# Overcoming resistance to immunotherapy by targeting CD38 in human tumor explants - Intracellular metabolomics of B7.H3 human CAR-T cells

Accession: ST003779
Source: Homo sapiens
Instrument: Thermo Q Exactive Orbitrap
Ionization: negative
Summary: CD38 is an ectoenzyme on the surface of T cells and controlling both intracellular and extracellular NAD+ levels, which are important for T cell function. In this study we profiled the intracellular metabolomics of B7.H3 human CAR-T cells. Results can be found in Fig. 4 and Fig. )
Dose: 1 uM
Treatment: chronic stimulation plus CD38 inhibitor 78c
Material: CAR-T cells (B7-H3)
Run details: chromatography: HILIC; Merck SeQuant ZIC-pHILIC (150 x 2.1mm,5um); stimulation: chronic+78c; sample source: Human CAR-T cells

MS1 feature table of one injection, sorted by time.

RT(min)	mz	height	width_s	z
1.97	199.134	2.4e5	17	-
1.98	227.038	8.0e5	8	-
1.98	281.059	3.2e5	8	-
1.98	556.326	2.2e5	20	-
1.98	249.032	2.0e5	8	-
1.98	195.905	1.9e5	22	-
2.00	82.041	8.3e5	6	-
2.00	417.074	7.7e5	7	-
2.00	95.025	7.6e5	3	-
2.00	152.046	6.4e5	3	-
2.00	111.020	6.0e5	5	-
2.00	117.034	5.6e5	8	-
2.00	355.073	5.6e5	8	-
2.00	113.035	5.2e5	7	-
2.00	164.046	5.2e5	10	-
2.00	173.083	4.9e5	7	-
2.00	173.047	4.6e5	12	-
2.00	201.113	4.5e5	10	-
2.00	139.051	4.4e5	13	-
2.00	205.073	4.3e5	12	-
2.00	98.025	4.2e5	6	-
2.00	178.062	4.1e5	12	-
2.00	191.057	4.0e5	8	-
2.00	134.072	3.8e5	9	-
2.00	177.092	3.8e5	8	-
2.00	144.056	3.8e5	7	-
2.00	123.020	3.6e5	5	-
2.00	108.057	3.3e5	12	-
2.00	151.062	3.2e5	12	-
2.00	243.099	3.2e5	23	-
2.00	204.089	3.1e5	16	-
2.00	230.104	3.1e5	9	-
2.00	185.118	3.1e5	20	-
2.00	203.057	3.1e5	13	-
2.00	90.010	2.9e5	15	-
2.00	176.046	2.8e5	6	-
2.00	217.073	2.8e5	10	-
2.00	193.048	2.7e5	7	-
2.00	86.025	2.6e5	20	-
2.00	221.082	2.6e5	9	-
2.00	114.019	2.5e5	5	-
2.00	401.265	2.5e5	12	-
2.00	396.087	2.4e5	8	-
2.00	177.041	2.4e5	9	-
2.00	219.088	2.2e5	15	-
2.00	242.104	2.2e5	20	-
2.00	226.073	1.9e5	12	-
2.00	230.996	1.8e5	7	-
2.00	139.015	1.7e5	15	-
2.00	221.068	1.7e5	12	-
2.00	395.066	1.7e5	5	-
2.02	133.052	1.4e6	5	-
2.02	171.067	1.3e6	5	-
2.02	157.052	1.3e6	5	-
2.02	175.062	1.2e6	3	-
2.02	91.030	1.2e6	5	-
2.02	507.056	1.1e6	10	1
2.02	232.924	1.1e6	7	-
2.02	159.067	1.1e6	5	-
2.02	118.041	1.1e6	5	-
2.02	120.056	1.0e6	6	-
2.02	150.067	1.0e6	5	-
2.02	147.067	9.3e5	5	-
2.02	124.051	9.2e5	6	-
2.02	130.041	8.7e5	7	-
2.02	162.067	8.6e5	5	-
2.02	177.078	8.5e5	5	-
2.02	107.025	8.0e5	3	-
2.02	202.073	7.5e5	5	-
2.02	161.047	7.5e5	5	-
2.02	189.078	7.4e5	6	-
2.02	186.078	7.2e5	5	-
2.02	149.047	6.6e5	3	-
2.02	187.062	6.5e5	6	-
2.02	97.041	6.2e5	3	-
2.02	138.067	6.2e5	12	-
2.02	121.040	6.1e5	5	-
2.02	125.035	6.0e5	6	-
2.02	110.036	6.0e5	5	-
2.02	108.020	5.9e5	3	-
2.02	216.089	5.8e5	6	-
2.02	160.051	5.7e5	6	-
2.02	137.035	5.6e5	5	-
2.02	172.063	5.6e5	5	-
2.02	198.078	5.4e5	5	-
2.02	92.025	5.3e5	5	-
2.02	166.062	5.3e5	10	-
2.02	105.046	5.2e5	6	-
2.02	228.089	5.1e5	9	-
2.02	81.046	5.1e5	8	-
2.02	201.078	5.1e5	6	-
2.02	225.089	4.9e5	5	-
2.02	214.073	4.9e5	7	-
2.02	190.073	4.8e5	5	-
2.02	160.063	4.8e5	15	-
2.02	287.197	4.8e5	8	-
2.02	200.094	4.7e5	5	-
2.02	135.067	4.7e5	14	-
2.02	146.072	4.5e5	13	-
2.02	111.056	4.4e5	5	-
2.02	184.063	4.0e5	5	-
2.02	210.078	3.9e5	6	-
2.02	158.047	3.8e5	6	-
2.02	255.100	3.7e5	22	-
2.02	212.094	3.7e5	5	-
2.02	146.036	3.7e5	12	-
2.02	150.031	3.5e5	7	-
2.02	174.078	3.5e5	13	-
2.02	138.031	3.4e5	15	-
2.02	161.083	3.4e5	10	-
2.02	218.068	3.2e5	12	-
2.02	199.062	3.2e5	7	-
2.02	127.051	3.1e5	12	-
2.02	116.025	3.0e5	14	-
2.02	213.089	3.0e5	20	-
2.02	203.094	2.9e5	24	-
2.02	164.083	2.8e5	12	-
2.02	174.067	2.8e5	25	-
2.02	183.067	2.7e5	8	-
2.02	165.078	2.7e5	13	-
2.02	171.060	2.6e5	8	-
2.02	196.062	2.6e5	15	-
2.02	112.040	2.5e5	15	-
2.02	239.105	2.5e5	19	-
2.02	190.062	2.3e5	13	-
2.02	135.020	2.3e5	15	-
2.02	218.104	2.2e5	19	-
2.02	199.074	2.1e5	13	-
2.02	220.084	2.1e5	12	-
2.02	259.095	2.1e5	12	-
2.02	176.083	2.1e5	20	-
2.02	162.078	2.1e5	19	-
2.02	158.061	2.0e5	8	-
2.02	147.031	2.0e5	15	-
2.02	240.089	2.0e5	20	-
2.02	155.036	1.9e5	8	-
2.02	258.099	1.9e5	16	-
2.02	213.077	1.9e5	20	-
2.02	212.057	1.9e5	12	-
2.02	223.073	1.8e5	22	-
2.02	251.105	1.8e5	14	-
2.02	224.094	1.7e5	8	-
2.04	173.118	3.6e5	8	-
2.06	341.281	1.4e6	13	1
2.06	403.020	3.5e5	8	-
2.06	249.088	2.1e5	14	-
2.08	307.112	1.4e6	8	1
2.08	141.092	3.0e5	12	-
2.08	343.212	2.2e5	10	-
2.10	76.970	1.4e6	66	-
2.10	194.905	8.6e5	25	-
2.10	225.007	6.0e5	8	-
2.10	337.132	5.1e5	9	-
2.10	351.033	1.8e5	7	-
2.12	213.022	1.4e6	6	1
2.12	448.306	5.7e5	12	-
2.12	219.077	3.6e5	10	-
2.12	189.067	2.7e5	8	-
2.12	405.144	2.1e5	6	-
2.12	317.041	1.8e5	8	-
2.12	514.284	1.7e5	9	-
2.14	177.067	2.6e5	9	-
2.14	299.114	1.8e5	13	-
2.16	431.228	1.3e6	6	1
2.16	228.160	1.2e6	5	-
2.16	301.121	9.9e5	8	1
2.16	313.249	8.0e5	8	-
2.16	149.072	5.7e5	7	-
2.16	170.028	5.0e5	8	1
2.16	279.127	4.8e5	6	-
2.16	360.239	3.2e5	5	-
2.16	301.130	3.2e5	6	-
2.16	111.045	2.6e5	6	-
2.16	164.094	1.7e5	5	-
2.16	300.158	1.7e5	6	-
2.18	477.118	1.1e6	6	1
2.18	102.056	1.0e6	6	-
2.18	157.087	9.7e5	6	-
2.18	147.056	7.1e5	8	-
2.18	526.164	6.2e5	5	1
2.18	214.144	5.4e5	5	-
2.18	208.102	5.2e5	3	-
2.18	217.042	5.1e5	5	-
2.18	221.154	4.8e5	8	-
2.18	315.181	4.8e5	5	-
2.18	204.077	4.8e5	6	-
2.18	421.092	4.6e5	3	-
2.18	417.213	4.2e5	5	-
2.18	154.087	3.9e5	6	-
2.18	277.082	3.8e5	6	-
2.18	241.084	3.6e5	7	-
2.18	267.062	3.5e5	5	-
2.18	127.076	3.3e5	7	-
2.18	246.088	3.1e5	6	-
2.18	187.097	3.1e5	10	-
2.18	256.155	3.0e5	3	-
2.18	163.076	2.9e5	7	-
2.18	241.144	2.9e5	8	-
2.18	183.102	2.7e5	7	-
2.18	145.087	2.6e5	6	-
2.18	361.117	2.5e5	5	-
2.18	263.067	2.4e5	7	-
2.18	403.126	2.4e5	6	-
2.18	159.102	2.3e5	7	-
2.18	322.057	2.3e5	20	-
2.18	175.024	2.3e5	10	-
2.18	214.108	2.2e5	10	-
2.18	164.059	2.1e5	5	-
2.18	137.072	2.1e5	6	-
2.18	190.145	2.0e5	5	-
2.18	99.009	2.0e5	24	-
2.18	331.141	1.9e5	8	-
2.18	245.104	1.8e5	8	-
2.18	169.087	1.8e5	23	-
2.18	231.123	1.7e5	6	-
2.18	96.960	1.7e5	10	-
2.18	321.073	1.7e5	14	-
2.20	163.062	1.3e6	7	-
2.20	177.030	6.7e5	20	-
2.20	309.101	6.5e5	6	-
2.20	267.098	5.6e5	17	-
2.20	350.118	5.6e5	5	-
2.20	105.960	4.8e5	9	-
2.20	119.025	4.7e5	8	-
2.20	135.050	4.6e5	3	-
2.20	237.088	4.2e5	22	-
2.20	154.022	3.9e5	10	-
2.20	235.036	3.9e5	14	-
2.20	184.062	3.8e5	7	-
2.20	95.025	3.6e5	23	-
2.20	185.082	3.4e5	8	-
2.20	261.134	3.0e5	8	-
2.20	191.046	2.8e5	12	-
2.20	149.061	2.7e5	10	-
2.20	452.095	2.4e5	5	-
2.20	218.093	2.2e5	9	-
2.20	185.046	2.1e5	25	-
2.20	301.165	2.1e5	6	-
2.20	207.077	2.1e5	13	-
2.20	215.093	2.1e5	13	-
2.20	294.903	1.7e5	22	-
2.22	561.148	3.8e5	8	-
2.22	339.083	3.5e5	10	-
2.22	493.113	3.0e5	7	-
2.24	391.081	1.4e6	9	1
2.24	407.076	1.2e6	9	1
2.24	150.039	2.5e5	24	-
2.24	135.098	1.8e5	7	-
2.25	153.017	3.5e5	5	-
2.27	182.046	4.3e5	16	-
2.27	497.092	3.4e5	19	1
2.27	134.048	2.0e5	17	-
2.29	150.043	1.0e6	23	-
2.31	135.062	6.7e5	21	-
2.31	136.053	6.7e5	9	1
2.31	199.024	4.0e5	16	-
2.31	254.050	2.3e5	23	-
2.31	135.015	1.8e5	20	-
2.33	259.033	9.0e5	24	-
2.33	133.041	4.1e5	30	-
2.33	152.035	3.0e5	21	-
2.33	122.025	2.7e5	28	-
2.35	336.977	3.2e5	23	1
2.35	93.034	3.1e5	28	-
2.35	135.063	3.1e5	16	-
2.37	491.105	9.8e5	22	1
2.37	136.053	5.2e5	9	-
2.37	135.061	5.2e5	20	-
2.37	145.014	3.9e5	13	-
2.37	137.060	2.5e5	24	-
2.37	137.063	2.4e5	25	-
2.37	507.100	2.1e5	23	1
2.37	106.017	1.9e5	24	-
2.41	135.052	4.3e5	14	-
2.41	203.002	3.3e5	9	-
2.43	112.985	1.2e6	13	-
2.43	476.114	9.6e5	24	-
2.43	167.046	7.6e5	29	-
2.43	137.035	5.9e5	29	-
2.43	229.023	4.3e5	25	-
2.43	411.017	2.5e5	31	-
2.45	419.002	3.3e5	27	1
2.45	122.044	2.7e5	27	-
2.47	347.018	3.0e5	24	-
2.49	76.970	1.4e6	5	-
2.49	172.991	8.2e5	9	-
2.49	224.894	1.9e5	10	-
2.51	160.897	1.3e6	10	-
2.51	162.894	1.1e6	12	-
2.51	120.901	1.1e6	10	-
2.51	74.991	4.2e5	5	-
2.51	164.891	3.9e5	12	-
2.53	149.001	1.3e6	12	-
2.53	137.024	7.5e5	14	-
2.53	167.082	2.5e5	16	-
2.53	196.010	2.0e5	10	-
2.53	409.071	1.8e5	13	-
2.54	113.024	2.1e5	13	-
2.56	93.019	4.3e5	7	-
2.56	138.019	2.0e5	36	-
2.58	180.033	8.4e5	13	1
2.58	92.021	7.0e5	10	-
2.60	74.991	7.3e5	8	-
2.60	179.046	4.3e5	65	-
2.62	132.057	1.1e6	5	-
2.62	145.052	8.0e5	5	-
2.62	192.066	8.0e5	28	-
2.62	171.067	6.7e5	5	-
2.62	163.062	5.6e5	5	-
2.62	121.052	5.6e5	5	-
2.62	130.041	4.4e5	5	-
2.62	93.001	4.0e5	12	-
2.62	177.078	3.0e5	5	-
2.62	175.062	3.0e5	6	-
2.62	210.078	2.5e5	5	-
2.62	189.078	2.2e5	6	-
2.62	216.089	2.1e5	6	-
2.62	200.094	2.1e5	5	-
2.62	169.014	1.9e5	16	-
2.66	197.009	1.9e5	18	-
2.66	184.991	1.7e5	13	-
2.68	239.019	3.6e5	16	-
2.68	83.014	2.8e5	11	-
2.68	338.099	2.0e5	63	-
2.72	181.992	2.3e5	12	-
2.74	129.019	1.1e6	23	-
2.74	154.998	6.4e5	12	-
2.74	186.078	5.1e5	5	-
2.74	204.051	4.6e5	21	-
2.74	200.094	3.6e5	5	-
2.74	204.124	3.5e5	15	-
2.74	225.089	2.9e5	7	-
2.74	273.065	2.8e5	18	-
2.74	173.082	2.7e5	5	-
2.74	292.094	2.1e5	27	-
2.80	84.009	6.7e5	29	-
2.80	163.051	4.7e5	25	-
2.80	217.035	2.9e5	14	-
2.80	143.071	2.0e5	77	-
2.82	181.062	1.2e6	23	-
2.82	144.030	1.1e6	21	1
2.82	193.062	5.4e5	20	-
2.82	220.936	2.2e5	248	-
2.82	295.093	1.9e5	22	-
2.82	323.088	1.6e5	27	-
2.90	105.019	4.5e5	12	-
2.90	273.033	3.3e5	15	-
2.90	191.046	3.1e5	32	-
2.90	158.082	2.0e5	27	-
2.92	101.061	9.0e5	25	1
2.92	188.986	3.3e5	9	-
2.92	182.046	3.1e5	52	-
2.92	320.895	2.3e5	77	-
2.93	100.040	1.0e6	9	-
2.93	87.009	3.9e5	12	-
2.93	209.045	3.4e5	22	-
2.93	225.040	2.2e5	32	-
2.95	123.056	1.4e6	25	1
2.95	232.924	1.1e6	5	-
2.95	121.052	1.1e6	6	-
2.95	148.051	1.1e6	6	-
2.95	122.036	1.0e6	5	-
2.95	133.052	9.8e5	6	-
2.95	163.062	9.8e5	6	-
2.95	171.067	9.0e5	7	-
2.95	118.041	8.4e5	6	-
2.95	157.052	7.6e5	7	-
2.95	175.062	7.3e5	6	-
2.95	136.051	7.3e5	6	-
2.95	153.067	6.5e5	27	1
2.95	120.057	6.4e5	7	-
2.95	159.067	6.0e5	7	-
2.95	119.025	5.3e5	6	-
2.95	147.067	5.3e5	6	-
2.95	189.078	4.9e5	6	-
2.95	150.067	4.8e5	6	-
2.95	162.067	4.5e5	7	-
2.95	187.062	4.5e5	6	-
2.95	202.073	4.4e5	6	-
2.95	160.051	4.4e5	6	-
2.95	177.078	4.2e5	6	-
2.95	198.078	4.2e5	7	-
2.95	149.047	4.1e5	5	-
2.95	214.073	4.0e5	6	-
2.95	172.063	3.8e5	6	-
2.95	216.089	3.7e5	6	-
2.95	164.046	3.6e5	5	-
2.95	146.036	3.4e5	6	-
2.95	201.078	3.4e5	6	-
2.95	179.057	3.3e5	9	-
2.95	191.057	3.3e5	5	-
2.95	178.062	3.1e5	5	-
2.95	205.073	3.1e5	11	-
2.95	228.089	3.0e5	11	-
2.95	144.057	3.0e5	7	-
2.95	166.062	3.0e5	7	-
2.95	176.046	2.8e5	7	-
2.95	190.073	2.7e5	6	-
2.95	150.031	2.7e5	5	-
2.95	138.067	2.6e5	5	-
